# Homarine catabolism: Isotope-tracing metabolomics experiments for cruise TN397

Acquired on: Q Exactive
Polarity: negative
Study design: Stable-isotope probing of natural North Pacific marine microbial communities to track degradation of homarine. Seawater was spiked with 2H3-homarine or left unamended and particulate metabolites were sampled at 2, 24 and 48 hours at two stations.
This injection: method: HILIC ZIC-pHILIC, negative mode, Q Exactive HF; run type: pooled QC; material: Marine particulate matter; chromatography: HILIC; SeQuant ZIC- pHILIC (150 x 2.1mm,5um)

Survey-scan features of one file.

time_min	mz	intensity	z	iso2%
1.14	105.982	5.4e4	-	-
1.14	173.058	4.9e4	-	-
1.16	116.034	6.6e4	-	-
1.17	147.055	5.1e4	-	-
1.19	115.075	2.4e5	-	-
1.19	429.073	8.4e4	-	-
1.19	189.089	6.1e4	-	-
1.20	265.148	5.6e4	-	-
1.22	76.987	5.3e5	-	-
1.22	117.020	1.3e5	-	-
1.22	146.046	9.8e4	-	-
1.22	237.089	9.4e4	-	-
1.22	196.062	8.7e4	-	-
1.22	83.043	8.2e4	-	-
1.22	139.062	5.8e4	-	-
1.22	96.019	5.6e4	-	-
1.22	160.070	4.9e4	-	-
1.23	90.009	5.6e5	-	-
1.23	122.035	4.7e5	-	-
1.23	96.056	4.1e5	-	-
1.23	116.024	3.4e5	-	-
1.23	162.066	3.2e5	-	-
1.23	175.062	3.1e5	-	-
1.23	89.013	3.1e5	-	-
1.23	144.056	2.9e5	-	-
1.23	177.077	2.8e5	-	-
1.23	351.045	2.5e5	-	-
1.23	189.078	2.4e5	-	-
1.23	61.003	1.9e5	-	-
1.23	160.051	1.7e5	-	-
1.23	158.046	1.6e5	-	-
1.23	174.078	1.6e5	-	-
1.23	184.062	1.4e5	-	-
1.23	202.073	1.4e5	-	-
1.23	122.071	1.2e5	-	-
1.23	188.093	1.2e5	-	-
1.23	95.060	1.2e5	-	-
1.23	365.060	1.1e5	-	-
1.23	143.035	1.1e5	-	-
1.23	121.059	7.8e4	-	-
1.23	110.071	7.1e4	-	-
1.23	227.105	7.0e4	-	-
1.23	243.100	6.9e4	-	-
1.23	96.044	6.5e4	-	-
1.23	401.027	5.6e4	-	-
1.23	131.060	5.6e4	-	-
1.23	158.035	5.4e4	-	-
1.23	170.046	5.4e4	-	-
1.23	152.082	5.4e4	-	-
1.23	61.043	5.2e4	-	-
1.25	273.186	1.7e5	-	-
1.25	190.073	1.7e5	-	-
1.25	379.076	1.0e5	-	-
1.25	251.202	8.2e4	-	-
1.25	165.040	7.3e4	-	-
1.25	164.057	6.6e4	-	-
1.25	228.089	6.5e4	-	-
1.25	215.104	5.0e4	-	-
1.25	137.054	4.7e4	-	-
1.26	301.048	2.7e5	-	-
1.26	315.064	1.8e5	-	-
1.26	249.185	8.5e4	-	-
1.28	239.067	9.9e4	-	-
1.28	313.181	9.4e4	-	-
1.28	61.004	7.3e4	-	-
1.28	115.003	5.3e4	-	-
1.28	473.283	4.5e4	-	-
1.30	287.032	1.3e5	-	-
1.30	239.129	1.2e5	-	-
1.31	237.035	3.0e5	-	-
1.31	291.197	2.7e5	-	-
1.31	225.186	2.3e5	-	-
1.31	317.212	2.3e5	-	-
1.31	227.201	2.2e5	-	-
1.31	309.171	1.7e5	-	-
1.31	359.223	1.0e5	-	-
1.31	337.239	1.0e5	-	-
1.31	213.186	1.0e5	-	-
1.31	275.202	8.8e4	-	-
1.31	194.043	8.6e4	-	-
1.31	299.202	8.6e4	-	-
1.31	273.003	7.8e4	-	-
1.31	197.154	7.5e4	-	-
1.31	387.170	5.4e4	-	-
1.33	289.181	2.9e5	1	-
1.33	323.223	1.6e5	-	-
1.33	269.212	1.3e5	-	-
1.33	241.145	8.2e4	-	-
1.33	251.051	8.0e4	-	-
1.33	139.017	7.2e4	-	-
1.33	331.155	6.8e4	-	-
1.33	236.105	4.7e4	-	-
1.34	185.154	3.4e5	-	-
1.34	263.165	1.8e5	-	-
1.34	349.202	1.5e5	-	-
1.34	221.154	1.2e5	-	-
1.34	205.123	1.1e5	-	-
1.34	223.170	9.7e4	-	-
1.34	215.165	8.5e4	-	-
1.36	333.207	3.1e5	1	-
1.36	305.176	1.1e5	-	-
1.36	307.192	1.0e5	-	-
1.36	401.088	8.7e4	-	-
1.36	213.149	8.2e4	-	-
1.36	211.073	7.3e4	-	-
1.36	335.187	7.0e4	-	-
1.36	329.128	6.6e4	-	-
1.37	118.991	2.8e5	-	-
1.37	179.071	1.5e5	-	-
1.37	187.133	1.4e5	-	-
1.37	347.186	1.0e5	-	-
1.37	203.013	9.3e4	-	-
1.37	267.197	9.1e4	-	-
1.37	265.181	7.0e4	-	-
1.37	315.197	6.3e4	-	-
1.37	227.004	4.7e4	-	-
1.39	148.062	1.9e5	-	-
1.39	213.089	1.7e5	-	-
1.39	169.123	1.6e5	-	-
1.39	377.233	1.6e5	-	-
1.39	146.054	1.2e5	-	-
1.39	203.093	1.1e5	-	-
1.39	309.207	1.0e5	-	-
1.39	155.035	9.5e4	-	-
1.39	169.051	9.5e4	-	-
1.39	115.050	9.3e4	-	-
1.39	188.057	8.6e4	-	-
1.39	237.089	8.3e4	-	-
1.39	277.145	8.2e4	-	-
1.39	151.050	6.7e4	-	-
1.40	173.118	2.7e5	-	-
1.40	109.051	1.3e5	-	-
1.40	167.107	9.7e4	-	-
1.40	365.197	7.4e4	-	-
1.42	155.107	2.5e5	-	-
1.42	213.089	1.6e5	-	-
1.42	351.218	1.6e5	-	-
1.42	199.134	1.3e5	-	-
1.42	313.145	1.2e5	-	-
1.42	165.091	1.1e5	-	-
1.42	210.078	1.1e5	-	-
1.42	156.056	1.1e5	-	-
1.42	331.192	1.0e5	-	-
1.42	211.133	8.2e4	-	-
1.42	345.171	7.7e4	-	-
1.42	230.105	7.0e4	-	-
1.42	243.100	6.0e4	-	-
1.42	159.030	5.4e4	-	-
1.43	173.005	1.7e5	-	-
1.43	205.159	1.6e5	-	-
1.43	221.082	1.3e5	-	-
1.43	174.067	1.2e5	-	-
1.43	117.019	9.5e4	-	-
1.43	227.129	8.3e4	-	-
1.43	137.071	8.0e4	-	-
1.43	125.071	6.9e4	-	-
1.43	178.062	6.8e4	-	-
1.43	83.043	5.0e4	-	-
1.45	177.091	4.0e5	-	-
1.45	61.115	2.9e5	-	-
1.45	199.097	1.1e5	-	-
1.45	329.176	7.4e4	-	-
1.46	319.140	5.1e5	1	-
1.46	185.118	1.2e5	-	-
1.46	176.057	1.0e5	-	-
1.46	201.089	7.4e4	-	-
1.48	225.007	2.4e5	-	-
1.48	159.102	1.3e5	-	-
1.48	375.166	9.3e4	-	-
1.49	173.022	2.3e5	-	-
1.49	141.091	2.3e5	-	-
1.49	163.076	1.7e5	-	-
1.49	419.208	1.1e5	-	-
1.49	325.202	6.5e4	-	-
1.49	78.918	6.4e4	-	-
1.51	243.171	2.3e5	-	-
1.51	179.034	1.6e5	-	-
1.51	311.187	1.5e5	-	-
1.51	277.156	1.1e5	-	-
1.53	199.073	7.8e4	-	-
1.53	148.112	6.4e4	-	-
1.54	61.027	1.2e5	-	-
1.54	291.160	9.4e4	-	-
1.54	63.999	8.8e4	-	-
1.54	61.043	7.5e4	-	-
1.54	103.029	7.1e4	-	-
1.54	212.017	6.0e4	-	-
1.56	159.007	2.7e5	-	-
1.56	216.965	1.1e5	-	-
1.56	134.054	8.0e4	-	-
1.56	176.094	7.6e4	-	-
1.56	100.003	5.1e4	-	-
1.57	242.176	3.8e5	-	-
1.57	214.968	2.2e5	-	-
1.57	79.029	1.3e5	-	-
1.57	201.149	1.2e5	-	-
1.57	157.011	1.1e5	-	-
1.57	165.018	1.1e5	-	-
1.57	135.970	1.0e5	-	-
1.57	124.087	5.0e4	-	-
